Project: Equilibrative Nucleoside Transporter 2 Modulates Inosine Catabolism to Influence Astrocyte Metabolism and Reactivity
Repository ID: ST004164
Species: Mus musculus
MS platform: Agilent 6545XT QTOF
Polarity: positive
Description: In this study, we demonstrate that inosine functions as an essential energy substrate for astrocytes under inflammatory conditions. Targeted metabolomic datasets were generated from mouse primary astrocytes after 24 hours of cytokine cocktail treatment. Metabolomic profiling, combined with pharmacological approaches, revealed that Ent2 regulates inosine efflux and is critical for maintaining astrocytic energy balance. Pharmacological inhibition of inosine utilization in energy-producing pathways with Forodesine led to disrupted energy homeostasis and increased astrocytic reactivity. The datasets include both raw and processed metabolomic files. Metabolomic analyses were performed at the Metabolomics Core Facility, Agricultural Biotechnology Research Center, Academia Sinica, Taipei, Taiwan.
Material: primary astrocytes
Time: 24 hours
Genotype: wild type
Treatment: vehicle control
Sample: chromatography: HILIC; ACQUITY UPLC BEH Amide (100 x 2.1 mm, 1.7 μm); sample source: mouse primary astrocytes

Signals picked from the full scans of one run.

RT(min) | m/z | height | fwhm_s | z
8.74 | 391.284 | 2.6e2 | 8 | -
8.75 | 212.095 | 6.1e2 | 36 | -
8.75 | 109.064 | 3.8e2 | 20 | -
8.75 | 124.076 | 3.6e2 | 12 | -
8.76 | 111.044 | 3.1e2 | 5 | -
8.77 | 123.055 | 2.8e2 | 7 | -
8.78 | 84.045 | 4.2e2 | 98 | -
8.78 | 111.080 | 6.0e2 | 13 | -
8.78 | 152.070 | 3.5e2 | 17 | -
8.79 | 94.065 | 3.3e2 | 7 | -
8.80 | 113.108 | 5.1e2 | 14 | -
8.83 | 125.096 | 3.7e2 | 4 | -
8.83 | 109.065 | 4.1e2 | 5 | -
8.83 | 153.138 | 3.3e2 | 21 | -
8.84 | 73.085 | 2.9e2 | 5 | -
8.84 | 251.982 | 2.6e2 | 3 | -
8.85 | 202.105 | 2.9e2 | 5 | -
8.86 | 154.086 | 3.1e2 | 5 | -
8.88 | 79.054 | 4.8e2 | 17 | -
8.88 | 275.208 | 4.4e2 | 11 | -
8.91 | 156.139 | 4.4e2 | 41 | -
8.91 | 183.102 | 2.8e2 | 5 | -
8.92 | 128.070 | 4.0e2 | 10 | -
8.95 | 425.362 | 3.1e2 | 7 | -
8.96 | 182.081 | 3.7e2 | 15 | -
8.97 | 125.096 | 3.3e2 | 8 | -
8.97 | 202.105 | 3.3e2 | 10 | -
8.97 | 55.054 | 3.1e2 | 8 | -
8.98 | 111.080 | 6.2e2 | 12 | -
8.98 | 115.076 | 4.4e2 | 13 | -
8.98 | 136.062 | 3.8e2 | 19 | -
9.00 | 129.102 | 4.0e2 | 38 | -
9.02 | 391.284 | 2.9e2 | 14 | -
9.02 | 251.981 | 2.7e2 | 4 | -
9.03 | 105.954 | 2.5e2 | 5 | -
9.03 | 114.092 | 3.5e2 | 12 | -
9.05 | 95.060 | 3.0e2 | 3 | -
9.05 | 125.071 | 2.6e2 | 6 | -
9.06 | 195.138 | 3.3e2 | 16 | -
9.08 | 70.066 | 4.7e2 | 20 | -
9.08 | 337.141 | 3.1e2 | 13 | -
9.09 | 113.060 | 4.6e2 | 103 | -
9.09 | 375.097 | 2.6e2 | 4 | -
9.10 | 252.162 | 7.1e2 | 9 | -
9.10 | 111.044 | 2.9e2 | 6 | -
9.10 | 182.082 | 2.7e2 | 5 | -
9.11 | 79.054 | 3.7e2 | 11 | -
9.12 | 195.122 | 2.9e2 | 10 | -
9.13 | 330.232 | 1.1e3 | 37 | -
9.13 | 111.080 | 4.7e2 | 3 | -
9.13 | 200.095 | 2.9e2 | 9 | -
9.13 | 129.102 | 2.9e2 | 5 | -
9.14 | 121.040 | 2.7e2 | 10 | -
9.15 | 115.076 | 4.1e2 | 14 | -
9.16 | 109.064 | 4.2e2 | 22 | -
9.17 | 152.070 | 4.7e2 | 19 | -
9.17 | 107.086 | 4.1e2 | 23 | -
9.18 | 510.196 | 3.1e2 | 3 | -
9.18 | 551.327 | 5.0e2 | 20 | -
9.18 | 98.975 | 3.9e2 | 15 | -
9.20 | 70.066 | 3.0e2 | 2 | -
9.20 | 123.116 | 2.9e2 | 10 | -
9.21 | 124.076 | 4.1e2 | 19 | -
9.22 | 194.117 | 9.9e2 | 328 | -
9.22 | 413.265 | 3.2e2 | 31 | -
9.22 | 129.102 | 3.1e2 | 5 | -
9.22 | 165.054 | 2.7e2 | 2 | -
9.23 | 195.138 | 3.1e2 | 5 | -
9.23 | 111.044 | 3.1e2 | 5 | -
9.23 | 137.097 | 3.7e2 | 15 | -
9.24 | 128.070 | 4.0e2 | 30 | -
9.24 | 183.102 | 3.0e2 | 9 | -
9.25 | 425.362 | 2.7e2 | 10 | -
9.25 | 263.145 | 2.6e2 | 5 | -
9.26 | 125.096 | 3.3e2 | 2 | -
9.27 | 544.878 | 6.1e2 | 4 | -
9.27 | 121.040 | 2.9e2 | 3 | -
9.28 | 544.679 | 4.0e2 | 4 | -
9.28 | 200.094 | 3.6e2 | 3 | -
9.28 | 119.087 | 3.5e2 | 16 | -
9.28 | 430.160 | 3.2e2 | 8 | -
9.28 | 95.060 | 2.7e2 | 5 | -
9.29 | 85.065 | 2.7e2 | 6 | -
9.31 | 79.054 | 3.9e2 | 13 | -
9.32 | 108.080 | 3.3e2 | 5 | -
9.33 | 82.914 | 5.3e2 | 170 | -
9.33 | 202.105 | 3.2e2 | 3 | -
9.34 | 98.975 | 3.3e2 | 13 | -
9.35 | 125.071 | 3.3e2 | 20 | -
9.35 | 108.044 | 3.0e2 | 11 | -
9.37 | 138.951 | 4.8e2 | 94 | -
9.37 | 129.102 | 2.7e2 | 4 | -
9.38 | 123.117 | 2.6e2 | 4 | -
9.38 | 170.118 | 2.6e2 | 4 | -
9.41 | 116.071 | 4.6e2 | 85 | -
9.42 | 107.086 | 3.7e2 | 5 | -
9.42 | 119.087 | 2.8e2 | 5 | -
9.43 | 430.160 | 3.9e2 | 4 | -
9.43 | 136.062 | 3.3e2 | 7 | -
9.43 | 320.873 | 2.9e2 | 7 | -
9.44 | 55.054 | 5.1e2 | 32 | -
9.46 | 175.119 | 2.4e2 | 3 | -
9.47 | 195.138 | 3.7e2 | 13 | -
9.47 | 375.098 | 3.0e2 | 4 | -
9.47 | 413.265 | 3.0e2 | 4 | -
9.48 | 121.040 | 3.7e2 | 5 | -
9.48 | 359.123 | 7.3e2 | 179 | -
9.49 | 101.060 | 4.8e2 | 46 | -
9.50 | 129.102 | 3.8e2 | 9 | -
9.50 | 108.044 | 3.0e2 | 6 | -
9.50 | 183.102 | 2.9e2 | 7 | -
9.51 | 121.064 | 2.9e2 | 4 | -
9.52 | 153.138 | 4.1e2 | 15 | -
9.52 | 136.062 | 3.2e2 | 6 | -
9.52 | 251.982 | 3.2e2 | 12 | -
9.53 | 124.076 | 4.8e2 | 28 | -
9.53 | 137.097 | 3.9e2 | 11 | -
9.54 | 125.071 | 3.5e2 | 4 | -
9.56 | 152.070 | 3.5e2 | 38 | -
9.57 | 79.054 | 3.1e2 | 4 | -
9.57 | 166.086 | 2.2e2 | 2 | -
9.58 | 111.044 | 3.4e2 | 3 | -
9.62 | 112.076 | 3.8e2 | 26 | -
9.62 | 165.054 | 2.5e2 | 2 | -
9.62 | 288.087 | 2.3e2 | 3 | -
9.65 | 235.060 | 6.0e2 | 143 | -
9.66 | 78.985 | 1.1e3 | 207 | -
9.67 | 391.284 | 3.2e2 | 20 | -
9.68 | 223.045 | 4.2e2 | 65 | -
9.68 | 337.141 | 3.0e2 | 10 | -
9.69 | 128.070 | 4.4e2 | 25 | -
9.69 | 183.102 | 3.5e2 | 10 | -
9.70 | 119.087 | 3.5e2 | 13 | -
9.72 | 288.087 | 3.1e2 | 4 | -
9.73 | 100.076 | 4.9e2 | 82 | -
9.73 | 195.122 | 2.8e2 | 5 | -
9.75 | 98.975 | 3.5e2 | 19 | -
9.77 | 182.081 | 4.2e2 | 53 | -
9.77 | 95.060 | 2.7e2 | 6 | -
9.78 | 108.044 | 3.2e2 | 9 | -
9.78 | 109.064 | 4.3e2 | 18 | -
9.78 | 154.086 | 3.1e2 | 2 | -
9.79 | 430.160 | 3.0e2 | 3 | -
9.80 | 156.139 | 5.1e2 | 37 | -
9.82 | 202.105 | 2.7e2 | 2 | -
9.83 | 288.087 | 3.0e2 | 5 | -
9.85 | 107.086 | 3.9e2 | 23 | -
9.86 | 142.122 | 2.9e2 | 5 | -
9.87 | 170.117 | 2.8e2 | 2 | -
9.87 | 430.160 | 2.6e2 | 2 | -
9.88 | 320.873 | 2.9e2 | 4 | -
9.89 | 79.054 | 4.0e2 | 15 | -
9.89 | 391.284 | 2.6e2 | 9 | -
9.93 | 111.080 | 6.9e2 | 46 | -
9.93 | 165.054 | 3.2e2 | 11 | -
9.95 | 251.982 | 3.6e2 | 18 | -
9.96 | 337.142 | 3.3e2 | 13 | -
9.97 | 129.102 | 3.2e2 | 5 | -
9.97 | 375.097 | 2.8e2 | 7 | -
9.98 | 70.065 | 2.9e2 | 3 | -
9.99 | 195.138 | 2.9e2 | 12 | -
10.00 | 137.097 | 3.7e2 | 11 | -
10.00 | 125.071 | 3.2e2 | 21 | -
10.01 | 195.123 | 3.5e2 | 4 | -
10.02 | 413.265 | 4.0e2 | 60 | -
10.02 | 142.122 | 3.1e2 | 3 | -
10.03 | 121.040 | 3.2e2 | 5 | -
10.04 | 79.054 | 3.5e2 | 3 | -
10.06 | 337.141 | 2.7e2 | 7 | -
10.06 | 111.044 | 2.6e2 | 5 | -
10.07 | 156.139 | 4.3e2 | 22 | -
10.07 | 170.117 | 2.6e2 | 4 | -
10.08 | 115.076 | 4.6e2 | 114 | -
10.09 | 107.086 | 3.2e2 | 11 | -
10.10 | 116.071 | 4.8e2 | 9 | -
10.11 | 103.955 | 4.3e2 | 9 | -
10.11 | 320.873 | 3.2e2 | 10 | -
10.12 | 152.070 | 3.7e2 | 22 | -
10.14 | 112.076 | 4.0e2 | 10 | -
10.14 | 155.108 | 2.5e2 | 3 | -
10.16 | 195.122 | 2.8e2 | 4 | -
10.17 | 391.284 | 2.8e2 | 4 | -
10.18 | 447.343 | 3.2e2 | 8 | -
10.18 | 438.099 | 3.2e2 | 5 | -
10.19 | 119.087 | 3.2e2 | 11 | -
10.19 | 114.091 | 2.4e2 | 5 | -
10.20 | 124.076 | 3.9e2 | 37 | -
10.21 | 182.081 | 3.8e2 | 20 | -
10.22 | 121.064 | 3.0e2 | 3 | -
10.23 | 81.913 | 6.1e2 | 256 | -
10.24 | 107.086 | 3.4e2 | 15 | -
10.27 | 101.060 | 3.7e2 | 3 | -
10.27 | 100.076 | 4.1e2 | 12 | -
10.28 | 165.054 | 3.2e2 | 3 | -
10.28 | 111.044 | 2.4e2 | 4 | -
10.29 | 129.102 | 3.1e2 | 5 | -
10.29 | 184.073 | 2.9e2 | 2 | -
10.29 | 337.141 | 2.5e2 | 4 | -
10.30 | 112.076 | 3.9e2 | 3 | -
10.32 | 154.086 | 3.7e2 | 10 | -
10.32 | 116.071 | 3.3e2 | 5 | -
10.32 | 430.160 | 2.9e2 | 26 | -
10.32 | 243.218 | 4.6e2 | 26 | -
10.34 | 425.362 | 3.7e2 | 59 | -
10.35 | 98.975 | 3.3e2 | 24 | -
10.35 | 108.044 | 3.2e2 | 8 | -
10.36 | 184.073 | 3.4e2 | 11 | -
10.37 | 281.048 | 7.9e2 | 161 | -
10.37 | 125.071 | 3.1e2 | 6 | -
10.37 | 138.951 | 3.9e2 | 20 | -
10.39 | 223.045 | 3.8e2 | 39 | -
10.40 | 123.116 | 3.4e2 | 5 | -
10.40 | 101.060 | 3.2e2 | 5 | -
10.40 | 195.138 | 2.4e2 | 4 | -
10.41 | 121.040 | 3.2e2 | 7 | -
10.42 | 137.097 | 3.9e2 | 10 | -
10.42 | 438.099 | 3.6e2 | 13 | -
10.42 | 195.122 | 3.2e2 | 4 | -
10.42 | 186.112 | 3.0e2 | 9 | -
10.44 | 119.087 | 3.4e2 | 5 | -
10.46 | 128.070 | 3.9e2 | 63 | -
10.47 | 114.091 | 3.3e2 | 16 | -
10.47 | 391.284 | 2.6e2 | 3 | -
10.47 | 183.102 | 2.7e2 | 3 | -
10.48 | 125.071 | 3.3e2 | 7 | -
10.50 | 205.035 | 5.7e2 | 193 | -
10.50 | 129.102 | 2.7e2 | 4 | -
10.51 | 251.982 | 3.1e2 | 6 | -
10.52 | 195.122 | 3.3e2 | 8 | -
10.52 | 137.097 | 2.8e2 | 4 | -
10.53 | 103.955 | 4.6e2 | 44 | -
10.53 | 116.071 | 2.9e2 | 10 | -
10.54 | 112.076 | 4.7e2 | 23 | -
10.54 | 55.054 | 4.0e2 | 38 | -
10.54 | 125.095 | 2.9e2 | 3 | -
10.54 | 375.098 | 2.4e2 | 4 | -
10.55 | 108.044 | 3.0e2 | 9 | -
10.55 | 320.873 | 2.7e2 | 5 | -
10.56 | 107.086 | 3.5e2 | 21 | -
10.57 | 84.045 | 3.6e2 | 10 | -
10.59 | 79.054 | 4.0e2 | 35 | -
10.59 | 438.100 | 2.7e2 | 3 | -
10.60 | 119.087 | 3.2e2 | 7 | -
10.62 | 121.064 | 3.5e2 | 22 | -
10.63 | 125.060 | 2.6e2 | 5 | -
10.64 | 152.070 | 3.6e2 | 14 | -
10.65 | 129.102 | 3.4e2 | 8 | -
10.65 | 94.065 | 2.6e2 | 5 | -
10.67 | 123.055 | 2.9e2 | 6 | -
10.67 | 101.060 | 4.3e2 | 25 | -
10.68 | 121.040 | 3.0e2 | 13 | -
10.68 | 154.086 | 2.9e2 | 7 | -
10.68 | 70.066 | 2.9e2 | 6 | -
10.69 | 160.901 | 2.9e2 | 7 | -
10.71 | 184.073 | 3.0e2 | 10 | -
10.71 | 153.138 | 2.7e2 | 4 | -
10.72 | 427.376 | 2.8e2 | 12 | -
10.72 | 425.362 | 3.7e2 | 20 | -
10.72 | 123.117 | 3.1e2 | 5 | -
10.73 | 195.138 | 3.0e2 | 23 | -
10.73 | 142.122 | 3.0e2 | 15 | -
10.74 | 125.071 | 3.4e2 | 9 | -
10.77 | 55.054 | 3.6e2 | 4 | -
10.78 | 195.122 | 3.3e2 | 12 | -
10.79 | 183.102 | 3.0e2 | 4 | -
10.80 | 288.087 | 3.2e2 | 5 | -
10.80 | 251.981 | 3.1e2 | 6 | -
10.83 | 111.080 | 6.5e2 | 80 | -
10.83 | 124.076 | 3.8e2 | 14 | -
10.85 | 138.951 | 4.0e2 | 42 | -
10.85 | 108.044 | 3.6e2 | 11 | -
10.85 | 184.073 | 2.8e2 | 6 | -
10.87 | 202.105 | 3.3e2 | 7 | -
10.87 | 200.094 | 3.8e2 | 10 | -
10.87 | 152.070 | 3.0e2 | 13 | -
10.94 | 165.054 | 3.8e2 | 5 | -
10.94 | 116.071 | 2.8e2 | 8 | -
10.95 | 223.044 | 4.2e2 | 33 | -
10.96 | 112.076 | 4.2e2 | 14 | -
10.97 | 153.138 | 3.4e2 | 8 | -
10.98 | 84.045 | 3.7e2 | 23 | -
10.99 | 337.141 | 3.1e2 | 7 | -
10.99 | 114.092 | 2.7e2 | 3 | -
11.01 | 98.975 | 3.1e2 | 7 | -
11.01 | 79.054 | 4.3e2 | 26 | -
11.01 | 251.982 | 3.2e2 | 12 | -
11.03 | 94.065 | 2.9e2 | 7 | -
11.03 | 136.062 | 2.4e2 | 4 | -
11.04 | 430.160 | 2.6e2 | 3 | -
11.05 | 436.112 | 3.0e2 | 10 | -
11.07 | 195.138 | 3.6e2 | 11 | -
11.07 | 202.106 | 2.8e2 | 8 | -
11.09 | 84.045 | 4.2e2 | 6 | -
11.09 | 160.901 | 3.2e2 | 20 | -
11.10 | 129.102 | 3.4e2 | 5 | -
11.10 | 125.071 | 2.8e2 | 3 | -
11.11 | 200.094 | 4.1e2 | 8 | -
11.11 | 112.077 | 3.1e2 | 2 | -
11.12 | 116.071 | 3.4e2 | 4 | -
11.14 | 430.160 | 2.9e2 | 5 | -
11.15 | 159.168 | 3.9e2 | 15 | -
11.15 | 165.054 | 2.9e2 | 9 | -
11.16 | 152.070 | 3.6e2 | 26 | -
11.16 | 320.874 | 2.6e2 | 10 | -
11.17 | 156.961 | 5.3e2 | 178 | -
11.19 | 180.998 | 6.7e2 | 173 | -
11.19 | 137.097 | 4.1e2 | 44 | -
11.20 | 98.975 | 4.3e2 | 7 | -
11.20 | 182.081 | 3.9e2 | 10 | -
11.20 | 94.065 | 3.6e2 | 9 | -
11.20 | 154.086 | 2.7e2 | 6 | -
11.21 | 100.076 | 3.7e2 | 27 | -
11.21 | 125.071 | 2.7e2 | 6 | -
11.22 | 109.064 | 4.4e2 | 9 | -
11.22 | 112.076 | 3.6e2 | 10 | -
11.23 | 337.141 | 3.6e2 | 7 | -
11.23 | 195.122 | 3.5e2 | 12 | -
11.23 | 160.901 | 3.1e2 | 2 | -
11.26 | 114.092 | 3.2e2 | 3 | -
11.28 | 142.122 | 2.4e2 | 3 | -
11.30 | 124.076 | 4.6e2 | 5 | -
11.30 | 85.065 | 2.6e2 | 5 | -
11.31 | 413.265 | 5.3e2 | 108 | -
11.31 | 463.317 | 3.1e2 | 3 | -
11.32 | 125.071 | 3.1e2 | 7 | -
11.33 | 116.071 | 3.8e2 | 5 | -
11.33 | 170.117 | 2.7e2 | 6 | -
11.34 | 84.045 | 4.2e2 | 20 | -
11.34 | 55.054 | 3.6e2 | 17 | -
11.35 | 436.112 | 5.5e2 | 104 | -
11.35 | 94.065 | 3.5e2 | 3 | -
11.35 | 223.045 | 2.6e2 | 4 | -
11.36 | 123.055 | 3.2e2 | 4 | -
11.36 | 136.062 | 2.5e2 | 4 | -
11.36 | 100.076 | 4.5e2 | 36 | -
11.36 | 320.874 | 2.9e2 | 4 | -
11.42 | 399.346 | 8.8e2 | 34 | -
11.44 | 79.054 | 4.8e2 | 54 | -
11.45 | 304.899 | 7.3e2 | 186 | -
11.45 | 449.358 | 6.3e2 | 26 | -
11.46 | 463.316 | 3.4e2 | 12 | -
11.46 | 114.092 | 3.0e2 | 4 | -
11.46 | 85.065 | 2.8e2 | 4 | -
11.48 | 447.344 | 8.1e2 | 29 | -
11.48 | 400.350 | 2.7e2 | 7 | -
11.49 | 438.100 | 4.6e2 | 73 | -
11.49 | 619.180 | 4.3e2 | 88 | -
11.49 | 159.168 | 3.9e2 | 3 | -
11.50 | 94.065 | 2.9e2 | 3 | -
11.51 | 112.076 | 3.0e2 | 6 | -
11.51 | 142.122 | 3.1e2 | 4 | -
11.52 | 198.196 | 2.6e2 | 6 | -
11.53 | 237.194 | 3.0e2 | 6 | -
11.53 | 418.102 | 2.9e2 | 6 | -
11.53 | 320.873 | 2.9e2 | 5 | -
11.55 | 125.071 | 4.1e2 | 8 | -
11.55 | 123.117 | 3.6e2 | 27 | -
11.56 | 153.138 | 3.2e2 | 6 | -
11.56 | 85.065 | 3.1e2 | 7 | -
11.56 | 425.362 | 6.5e2 | 33 | -
11.57 | 123.055 | 3.1e2 | 13 | -
11.57 | 136.062 | 3.0e2 | 3 | -
11.58 | 111.044 | 2.9e2 | 3 | -
11.60 | 211.134 | 2.6e2 | 5 | -
11.61 | 288.289 | 3.0e2 | 5 | -
11.63 | 114.092 | 3.2e2 | 7 | -
11.64 | 74.096 | 4.4e2 | 3 | -
11.65 | 109.064 | 4.9e2 | 20 | -
11.65 | 124.086 | 3.5e2 | 8 | -
11.66 | 137.097 | 4.2e2 | 6 | -
11.66 | 112.076 | 3.1e2 | 7 | -
11.66 | 94.065 | 3.1e2 | 8 | -
11.67 | 157.169 | 3.6e2 | 28 | -
11.68 | 128.070 | 4.0e2 | 27 | -
11.68 | 166.086 | 2.8e2 | 4 | -
11.71 | 152.107 | 3.2e2 | 5 | -
11.71 | 84.045 | 2.7e2 | 3 | -
11.71 | 114.092 | 3.3e2 | 6 | -
11.71 | 170.118 | 3.0e2 | 4 | -
11.72 | 155.107 | 2.5e2 | 4 | -
11.73 | 125.071 | 4.6e2 | 19 | -
11.73 | 680.478 | 3.4e2 | 14 | -
11.73 | 55.054 | 3.1e2 | 13 | -
11.73 | 143.117 | 2.7e2 | 3 | -
11.74 | 203.223 | 3.0e2 | 4 | -
11.74 | 136.062 | 2.9e2 | 8 | -
11.75 | 200.094 | 4.0e2 | 33 | -
11.76 | 110.097 | 4.0e2 | 5 | -
11.76 | 83.050 | 3.3e2 | 7 | -
11.77 | 153.138 | 3.9e2 | 9 | -
11.77 | 663.452 | 2.8e2 | 11 | -
11.79 | 84.045 | 2.9e2 | 12 | -
11.79 | 244.932 | 2.9e2 | 7 | -
11.81 | 112.095 | 2.7e2 | 3 | -
11.83 | 250.987 | 6.0e2 | 174 | -
11.83 | 123.055 | 3.4e2 | 9 | -
11.84 | 109.064 | 5.2e2 | 6 | -
11.86 | 94.065 | 3.9e2 | 8 | -
11.88 | 203.222 | 3.3e2 | 6 | -
11.90 | 124.076 | 5.5e2 | 50 | -
